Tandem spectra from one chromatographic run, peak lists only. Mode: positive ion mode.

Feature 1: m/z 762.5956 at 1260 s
```
184.050 100
185.014 23
186.005 8
506.245 5
719.487 3
718.430 3
480.220 2
```

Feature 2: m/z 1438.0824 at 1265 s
```
577.502 100
578.641 44
717.591 11
580.865 11
719.739 9
692.540 6
1373.205 4
579.514 3
```

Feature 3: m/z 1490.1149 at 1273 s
```
745.608 100
604.533 82
730.572 32
744.782 32
603.615 19
605.591 13
882.583 7
321.220 6
746.499 3
```

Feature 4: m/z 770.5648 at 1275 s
```
629.582 100
184.050 19
628.609 15
627.526 8
```

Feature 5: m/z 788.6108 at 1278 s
```
184.075 100
185.078 22
186.079 7
```

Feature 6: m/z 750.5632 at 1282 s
```
184.081 100
626.662 23
185.089 22
706.609 21
707.590 16
663.573 15
625.647 13
392.416 11
705.856 5
186.074 5
609.709 5
364.266 4
390.455 4
387.306 3
652.691 3
386.399 2
608.615 2
```

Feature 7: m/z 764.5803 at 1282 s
```
378.274 100
387.281 52
746.545 18
404.298 15
361.245 4
280.345 3
663.421 3
623.659 2
```

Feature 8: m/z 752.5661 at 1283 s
```
390.299 100
611.534 61
363.303 37
364.276 16
734.504 15
709.514 2
693.614 2
362.200 2
292.344 2
```

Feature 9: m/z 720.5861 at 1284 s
```
184.045 100
185.080 26
186.020 12
579.654 7
480.425 4
479.460 3
478.391 2
```

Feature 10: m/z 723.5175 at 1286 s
```
625.521 100
603.538 79
184.075 77
146.983 60
186.079 53
599.506 51
185.078 45
577.526 33
120.967 29
187.083 16
680.484 10
608.406 10
552.339 8
265.257 7
133.088 7
664.466 7
323.980 5
324.041 5
164.010 5
102.929 5
251.985 5
245.965 4
352.164 4
188.085 4
281.740 4
279.239 4
181.896 4
283.122 4
275.822 4
350.764 4
98.112 4
```

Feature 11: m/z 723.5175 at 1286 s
```
625.502 100
599.427 56
664.437 29
706.386 17
184.070 13
603.580 13
186.060 7
185.083 6
663.667 5
577.433 4
608.265 4
705.369 3
441.369 2
580.531 2
```

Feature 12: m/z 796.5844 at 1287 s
```
738.068 100
737.457 89
613.579 25
655.606 23
184.052 11
654.616 9
615.665 5
264.277 3
653.640 2
```

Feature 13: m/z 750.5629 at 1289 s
```
184.074 100
185.078 27
186.079 13
```

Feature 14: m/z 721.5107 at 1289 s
```
184.075 100
186.079 46
185.078 44
187.082 14
133.087 4
679.468 2
```

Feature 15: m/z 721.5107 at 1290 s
```
183.991 100
663.407 63
705.363 62
185.078 57
186.009 51
679.583 27
187.055 17
581.639 11
291.240 6
480.393 6
598.662 6
484.301 4
661.601 4
538.747 4
423.321 4
624.376 4
481.319 4
385.126 3
398.253 3
187.992 3
479.460 3
511.189 3
560.671 3
422.435 3
309.374 3
483.342 3
335.200 3
537.475 3
412.458 2
413.415 2
606.540 2
```

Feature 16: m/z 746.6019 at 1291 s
```
184.051 100
185.051 23
605.542 11
186.046 9
505.367 4
506.361 4
604.708 3
481.328 2
```

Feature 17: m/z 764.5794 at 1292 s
```
378.248 100
406.276 90
184.042 67
387.254 50
640.555 43
746.565 42
359.234 32
392.308 27
734.194 22
404.307 19
462.373 12
185.047 12
623.584 10
373.314 7
361.347 7
579.685 7
603.656 6
742.611 6
735.085 5
463.426 4
604.496 4
186.089 3
280.333 3
639.620 3
483.816 2
375.303 2
406.889 2
721.502 2
705.441 2
579.078 2
663.554 2
308.335 2
```

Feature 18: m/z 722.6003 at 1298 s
```
184.074 100
185.078 27
186.079 11
```

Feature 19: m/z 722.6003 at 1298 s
```
184.050 100
185.032 31
186.048 13
```

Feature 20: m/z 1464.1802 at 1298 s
```
720.600 100
744.653 62
758.667 13
734.590 12
744.010 8
927.718 7
1405.094 5
903.609 5
```

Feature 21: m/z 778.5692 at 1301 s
```
393.312 100
392.304 72
394.301 52
760.600 44
390.308 41
386.309 31
387.292 29
385.335 23
389.340 17
735.543 9
637.559 8
759.848 5
295.362 3
294.343 3
```

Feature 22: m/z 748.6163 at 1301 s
```
184.075 100
185.078 26
186.079 10
705.488 4
164.010 4
120.967 3
607.511 3
```

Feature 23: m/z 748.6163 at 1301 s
```
184.020 100
705.458 100
185.019 26
607.584 13
186.037 11
386.225 7
625.448 5
483.221 5
```

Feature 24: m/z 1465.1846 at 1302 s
```
720.565 100
746.624 92
745.812 17
760.643 16
734.581 15
721.636 11
929.686 10
903.683 7
1407.120 7
722.597 6
744.695 6
928.830 2
759.767 2
```

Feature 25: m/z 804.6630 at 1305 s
```
184.075 100
663.538 71
164.010 35
641.554 26
186.079 25
185.078 24
120.967 21
386.280 20
745.518 15
387.286 14
761.514 14
146.983 13
385.278 13
95.087 6
605.553 6
355.322 6
323.965 5
457.275 5
463.225 5
464.354 5
621.531 5
187.082 5
93.071 4
749.052 4
322.342 3
569.608 3
519.448 3
133.102 3
121.102 3
111.118 3
284.162 3
375.025 3
148.829 3
248.216 3
91.055 3
119.086 3
```

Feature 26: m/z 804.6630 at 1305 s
```
663.543 100
761.445 94
745.412 65
419.352 50
619.613 50
605.612 44
418.352 34
746.601 31
420.357 21
386.350 17
786.504 12
184.075 10
762.484 9
387.423 8
664.482 7
385.219 5
787.745 4
464.307 4
490.408 3
339.326 3
185.112 3
492.372 3
768.498 3
641.720 3
390.194 3
681.781 3
591.596 2
621.551 2
```

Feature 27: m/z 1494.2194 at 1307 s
```
747.602 100
746.538 58
748.608 46
761.609 15
762.607 8
930.632 8
760.562 8
931.719 6
1435.131 5
929.661 3
```

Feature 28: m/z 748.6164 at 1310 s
```
184.075 100
185.078 25
186.079 10
184.054 3
```

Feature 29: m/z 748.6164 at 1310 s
```
184.053 100
185.040 30
186.065 11
```

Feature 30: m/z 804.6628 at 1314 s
```
390.259 100
415.308 58
786.583 15
663.528 9
292.224 4
619.591 4
605.547 4
523.328 3
538.350 2
```

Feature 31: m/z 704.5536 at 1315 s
```
340.295 100
341.298 63
339.292 61
184.075 15
365.266 12
314.279 11
267.291 11
266.285 9
313.276 8
364.267 7
366.270 7
97.102 5
686.545 4
95.086 4
121.102 4
315.281 3
109.102 3
268.292 3
564.977 3
266.259 3
412.408 2
645.928 2
195.003 2
```

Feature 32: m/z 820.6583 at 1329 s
```
762.589 100
761.404 33
679.654 15
635.765 13
802.671 6
777.598 6
184.090 4
679.026 3
```

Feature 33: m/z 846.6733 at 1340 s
```
661.606 100
705.513 61
788.524 54
786.755 2
```

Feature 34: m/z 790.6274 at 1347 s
```
184.001 100
184.998 26
186.038 7
506.354 5
747.526 4
746.570 3
```

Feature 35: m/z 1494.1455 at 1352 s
```
747.630 100
605.638 85
606.669 80
607.760 72
746.635 48
748.620 43
745.415 33
791.531 12
1448.085 11
734.574 11
705.932 7
762.704 6
1435.487 5
```

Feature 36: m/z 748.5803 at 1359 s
```
607.584 100
606.609 15
605.592 10
184.040 4
```

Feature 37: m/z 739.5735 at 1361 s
```
695.542 100
696.552 96
558.569 52
264.284 49
559.615 38
577.588 18
576.630 17
265.292 15
400.321 12
560.689 10
236.238 7
164.057 6
561.663 6
414.301 5
401.367 4
597.548 4
575.618 3
616.645 3
459.260 3
615.574 3
598.593 3
```

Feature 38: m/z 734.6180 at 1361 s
```
593.517 100
184.059 11
636.522 11
614.601 3
555.442 3
494.364 2
```

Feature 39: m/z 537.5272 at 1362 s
```
281.200 100
297.347 31
263.260 28
169.180 16
239.230 14
127.100 12
299.251 11
519.750 10
113.111 10
99.058 10
537.529 9
282.215 9
257.301 6
183.164 6
151.143 6
137.103 5
280.059 4
123.042 4
165.198 3
211.157 2
477.432 2
```

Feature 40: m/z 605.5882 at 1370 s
```
570.624 100
588.513 72
346.385 66
299.289 64
341.344 17
569.768 8
265.310 6
300.279 4
369.392 4
345.415 3
267.194 3
```

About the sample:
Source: Homo sapiens
Mass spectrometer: LTQ Orbitrap Velos
This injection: strain: HEK293T; treatment: viral protein orf7a plasmid; time: 48 h; material: cells
Dataset: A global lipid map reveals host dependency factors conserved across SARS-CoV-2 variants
